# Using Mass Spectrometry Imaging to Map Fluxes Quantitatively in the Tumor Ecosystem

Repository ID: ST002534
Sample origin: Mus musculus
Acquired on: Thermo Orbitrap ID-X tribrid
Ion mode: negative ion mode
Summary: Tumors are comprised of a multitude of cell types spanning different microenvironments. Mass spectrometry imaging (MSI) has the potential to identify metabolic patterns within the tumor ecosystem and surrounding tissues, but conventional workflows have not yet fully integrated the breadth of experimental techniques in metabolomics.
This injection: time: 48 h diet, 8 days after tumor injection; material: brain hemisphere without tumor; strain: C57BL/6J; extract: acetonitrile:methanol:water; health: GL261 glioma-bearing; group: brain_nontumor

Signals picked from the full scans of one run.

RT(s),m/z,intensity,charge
269,148.044,8.8e4,1
269,194.906,3.8e4,-
271,94.980,6.3e5,-
273,89.024,1.8e5,1
275,94.981,6.7e5,-
275,76.970,2.0e5,-
277,254.015,1.4e5,1
277,191.020,7.5e4,-
277,172.958,5.5e4,-
279,203.083,2.2e5,1
279,242.078,1.3e5,1
279,147.030,5.0e4,-
281,103.040,2.8e5,-
287,91.022,1.4e5,1
289,94.981,6.4e5,-
289,166.054,7.8e4,-
289,211.001,4.3e4,1
294,167.021,1.2e5,1
296,103.040,2.7e5,1
296,116.072,9.2e4,1
296,209.030,3.1e4,-
298,172.958,1.0e5,-
298,154.947,8.6e4,-
298,166.054,8.0e4,1
298,147.030,6.7e4,-
298,151.061,3.7e4,1
298,95.980,3.6e4,-
298,116.928,3.5e4,-
300,103.040,2.7e5,-
300,89.024,1.7e5,-
300,191.020,9.6e4,-
300,129.019,8.6e4,-
300,194.906,3.6e4,-
302,94.981,6.8e5,1
304,114.056,5.1e4,1
306,91.022,1.4e5,-
308,245.043,3.6e5,1
308,76.970,1.9e5,-
308,240.051,4.3e4,1
312,147.030,6.0e4,-
312,199.001,3.5e4,-
314,94.981,6.4e5,-
314,282.084,1.9e5,1
314,89.024,1.5e5,-
314,78.959,9.0e4,-
314,154.947,7.9e4,-
314,129.019,6.6e4,1
314,195.051,5.5e4,1
315,76.970,1.9e5,-
315,91.022,1.4e5,1
315,191.020,8.9e4,1
315,95.980,3.3e4,-
319,94.981,6.0e5,-
319,222.098,5.0e4,1
319,101.024,4.5e4,1
321,103.040,2.5e5,-
321,129.019,6.2e4,-
321,147.030,6.2e4,1
321,165.040,6.0e4,1
323,175.024,3.4e5,-
323,180.067,2.6e5,1
323,101.024,6.6e4,1
325,94.981,6.0e5,-
327,175.024,1.4e6,1
329,308.099,2.3e5,1
329,174.017,1.4e5,-
330,94.980,8.8e4,-
330,115.004,7.3e4,1
332,76.970,1.9e5,-
334,175.025,6.2e6,1
334,175.022,8.1e5,1
334,351.057,6.7e5,1
334,174.017,2.5e5,1
334,359.043,1.2e5,1
334,87.008,3.7e4,-
334,350.049,3.1e4,-
336,94.981,4.6e5,-
336,87.009,2.1e5,1
336,76.970,1.8e5,-
336,115.004,1.3e5,1
336,123.902,3.6e4,-
337,91.022,1.4e5,-
337,373.039,7.5e4,1
339,238.021,6.3e4,-
347,254.016,4.0e4,1
349,94.981,5.3e5,-
349,154.947,9.2e4,-
349,191.020,7.0e4,1
349,166.054,6.3e4,1
351,103.040,2.3e5,-
351,172.958,1.0e5,-
351,116.928,5.7e4,-
351,235.954,3.3e4,-
353,78.959,1.9e5,-
353,76.970,1.5e5,-
353,91.022,1.3e5,-
353,147.030,6.2e4,1
353,194.906,5.3e4,-
353,129.019,4.8e4,-
353,195.051,3.6e4,1
354,118.051,5.0e4,-
358,125.010,7.4e4,-
360,78.959,6.8e5,-
360,110.985,3.9e5,1
362,471.071,6.2e5,1
362,78.958,9.8e4,1
362,346.046,5.1e4,-
362,110.984,4.7e4,1
362,624.069,3.2e4,1
363,124.007,6.9e6,1
363,346.056,2.1e6,1
363,79.957,1.4e6,1
363,249.022,6.9e5,1
363,596.087,5.7e4,1
363,721.102,4.1e4,1
365,499.053,9.1e4,1
367,79.957,1.5e6,-
367,381.110,1.4e5,1
369,124.006,6.2e5,1
369,88.040,1.9e5,-
369,171.006,1.4e5,-
370,318.096,2.1e5,1
370,431.091,1.9e5,1
370,256.096,1.0e5,1
370,197.022,6.4e4,1
372,387.165,1.8e5,1
374,130.062,2.9e6,1
374,124.007,8.0e5,-
374,103.040,2.2e5,-
374,261.132,2.0e5,1
374,76.970,1.6e5,-
374,89.024,1.2e5,-
374,392.201,7.3e4,-
374,112.052,4.8e4,-
375,306.077,4.8e6,1
375,88.040,2.4e6,1
375,128.035,1.9e5,-
375,152.534,1.8e5,-
375,568.215,7.5e4,1
375,272.089,6.5e4,1
375,408.185,5.6e4,-
375,670.325,3.6e4,-
375,613.161,3.2e4,1
377,88.040,2.3e5,1
377,662.103,1.0e5,1
377,94.980,4.3e4,-
379,147.049,4.3e5,1
379,188.056,2.4e5,1
379,175.025,5.3e4,1
381,146.044,8.2e5,1
381,128.035,4.3e5,1
382,102.056,3.0e5,-
382,103.004,8.0e4,1
384,315.081,5.7e4,1
387,146.065,1.4e5,1
391,132.030,4.6e5,1
391,130.049,3.4e4,-
393,174.041,1.5e7,1
393,145.060,3.3e5,1
393,145.059,6.5e4,-
394,88.040,4.5e5,1
394,94.981,3.8e5,-
394,91.022,1.3e5,1
394,130.049,6.4e4,-
394,88.040,5.7e4,-
394,112.040,5.4e4,-
394,78.958,4.0e4,-
396,132.030,1.3e6,1
396,130.051,6.7e5,1
396,102.056,4.0e5,1
396,78.959,2.1e5,-
396,76.970,1.6e5,-
396,114.020,1.3e5,1
396,532.157,6.8e4,1
396,115.004,6.8e4,-
396,156.030,6.7e4,1
396,175.038,6.5e4,-
396,244.059,5.9e4,-
398,96.970,8.9e4,-
398,371.072,4.3e4,1
399,273.038,5.1e4,-
401,117.019,6.1e5,1
401,89.024,1.2e5,-
403,78.959,4.5e5,-
403,91.022,1.2e5,-
405,117.019,1.4e6,-
405,94.981,3.5e5,-
405,103.040,2.1e5,1
407,78.959,4.3e5,-
407,237.062,1.4e5,1
407,73.029,6.2e4,-
407,74.025,4.1e4,-
408,214.048,6.7e5,1
408,323.028,1.2e5,1
410,229.012,1.4e5,1
410,163.025,8.4e4,1
412,133.013,2.0e5,-
412,225.099,9.3e4,1
414,168.991,3.6e4,-
416,89.024,2.6e5,-
417,133.014,5.2e6,1
417,558.064,3.4e5,1
417,75.009,7.9e4,1
417,267.036,3.3e4,-
419,145.014,5.0e4,-
421,606.074,2.0e5,1
423,347.039,3.0e5,1
423,103.040,1.8e5,-
425,239.115,3.7e4,1
427,78.959,2.6e6,1
427,96.970,1.9e6,1
429,140.012,3.4e5,1
429,176.936,2.1e5,-
430,78.959,3.4e6,1
430,194.946,6.0e5,-
430,292.923,2.6e5,-
430,237.989,9.7e4,-
432,78.959,3.2e6,1
432,426.022,5.6e5,1
432,524.002,3.4e4,1
436,134.017,5.9e4,1
438,196.895,9.2e4,-
440,236.903,4.1e4,-
441,133.014,3.5e6,1
441,179.056,6.5e5,1
441,96.970,6.3e5,-
441,115.004,1.7e5,1
441,91.022,1.2e5,-
441,321.063,8.4e4,1
441,174.947,7.3e4,-
441,254.913,5.8e4,-
441,161.045,4.3e4,1
443,259.022,2.5e5,1
443,277.033,1.9e5,1
443,163.025,6.0e4,1
445,103.040,2.2e5,1
445,179.053,3.9e4,-
447,94.981,2.3e5,-
447,207.015,4.6e4,1
447,174.041,3.2e4,-
449,116.928,3.9e4,-
451,96.970,2.4e5,-
451,445.053,8.3e4,1
453,194.906,3.9e4,-
457,94.980,5.3e4,-
458,133.014,1.3e5,-
458,221.030,3.5e4,1
458,193.035,3.5e4,1
460,565.047,2.4e5,1
460,89.024,1.2e5,-
462,255.233,3.2e4,1
464,362.050,7.1e5,1
464,384.033,3.6e4,1
466,94.981,2.8e5,-
470,149.009,1.5e5,1
470,194.906,4.3e4,-
472,94.981,3.1e5,-
472,91.022,1.5e5,1
472,118.998,1.4e5,1
472,76.970,8.3e4,-
474,259.023,1.2e5,1
474,275.089,3.7e4,1
474,93.001,3.2e4,-
478,505.989,3.0e5,1
478,88.988,3.8e4,-
478,174.957,3.8e4,-
478,184.985,3.2e4,-
480,94.981,2.9e5,-
480,103.040,2.4e5,-
480,89.024,1.2e5,-
480,76.970,7.4e4,-
486,303.083,5.7e5,1
486,88.988,3.0e5,1
486,285.073,2.2e5,1
486,138.970,4.2e4,-
486,489.077,4.2e4,1
487,184.986,1.2e5,1
487,189.004,4.9e4,1
487,303.078,3.4e4,-
487,173.009,3.4e4,1
489,78.959,2.9e5,-
491,174.955,2.0e5,-
491,611.147,4.4e4,1
493,96.960,2.7e5,-
493,401.051,5.0e4,1
493,96.959,3.5e4,-
495,174.957,9.9e5,1
495,156.946,7.2e5,1
495,282.954,3.5e4,-
497,96.960,6.6e5,-
497,194.928,2.1e5,-
497,79.957,3.1e4,-
501,272.925,1.4e5,1
501,76.970,4.4e4,-
503,78.959,7.1e5,1
503,78.958,1.6e5,1
503,156.944,1.5e5,1
503,86.975,5.8e4,-
503,264.943,3.8e4,-
507,156.946,1.0e6,1
507,350.920,3.9e5,1
507,191.020,1.5e5,1
507,526.886,6.6e4,1
508,78.959,7.0e5,-
512,89.025,9.5e4,-
512,442.018,6.9e4,1
514,191.020,8.9e5,-
514,76.970,5.0e4,-
520,94.981,1.6e5,-
522,103.040,2.0e5,-
522,91.022,1.3e5,1
522,207.015,9.8e4,1
522,196.939,3.5e4,-
524,526.887,3.7e4,-
526,78.959,4.7e5,-
526,221.030,9.4e4,1
528,133.014,7.0e4,1
530,338.988,4.6e5,1
530,177.004,9.4e4,1
530,514.952,5.7e4,1
530,168.991,4.4e4,-
532,177.004,7.5e4,1
534,89.024,1.0e5,-
535,103.040,2.1e5,-
537,91.022,1.3e5,-
539,230.530,5.3e4,1
541,462.067,4.7e4,1
547,78.959,4.4e5,-
547,94.981,1.8e5,-
547,76.970,4.7e4,-
551,156.944,8.6e4,-
551,274.882,5.6e4,-
554,76.970,4.5e4,-
556,103.040,2.2e5,-
556,89.024,1.1e5,-
558,174.957,9.5e5,1
562,94.981,1.8e5,-
562,91.022,1.4e5,-
564,76.970,4.5e4,-
566,94.981,1.6e5,-
566,91.022,1.4e5,-
566,156.944,6.2e4,-
570,78.959,3.8e5,-
572,94.981,1.7e5,-
576,78.959,3.7e5,-
576,526.885,3.7e4,-
578,103.040,2.4e5,-
580,94.981,1.9e5,-
580,91.022,1.6e5,-
580,76.970,4.8e4,-
585,103.040,2.4e5,-
587,91.022,1.6e5,1
587,89.024,1.1e5,1
589,103.040,2.4e5,-
589,93.001,3.2e4,-
591,103.040,2.4e5,-
591,320.062,7.6e4,1
597,78.958,4.9e4,-
601,116.928,5.5e4,-
601,194.906,3.2e4,-
603,78.959,3.6e5,-
603,103.040,2.4e5,-
603,91.022,1.6e5,-
603,89.024,1.1e5,-
607,78.959,3.3e5,-
609,174.957,8.6e5,-
609,156.946,6.1e5,-
609,93.001,3.3e4,-
611,78.959,3.5e5,-
611,89.024,1.1e5,-
611,194.906,3.5e4,-
615,91.022,1.5e5,-
621,156.946,5.7e5,1
624,78.959,3.4e5,-
624,91.022,1.7e5,-
624,76.970,4.6e4,-
632,103.040,2.5e5,-
632,94.981,1.9e5,-
632,89.024,1.1e5,-
632,93.001,3.4e4,-
634,78.959,3.2e5,-
636,78.959,2.9e5,-
638,234.924,8.7e4,1
638,76.970,4.7e4,-
644,76.970,4.6e4,-
648,78.959,3.0e5,-
654,89.024,1.0e5,-
656,156.944,7.3e4,-
660,103.040,2.7e5,-
660,94.981,1.8e5,-
660,93.001,3.5e4,-
661,76.970,4.6e4,-
667,78.958,6.1e4,-
675,174.957,7.8e5,-
675,78.959,2.9e5,-
677,76.970,4.2e4,-
679,103.040,2.7e5,-
679,91.022,1.8e5,1
679,89.024,1.1e5,1
681,89.024,1.0e5,1
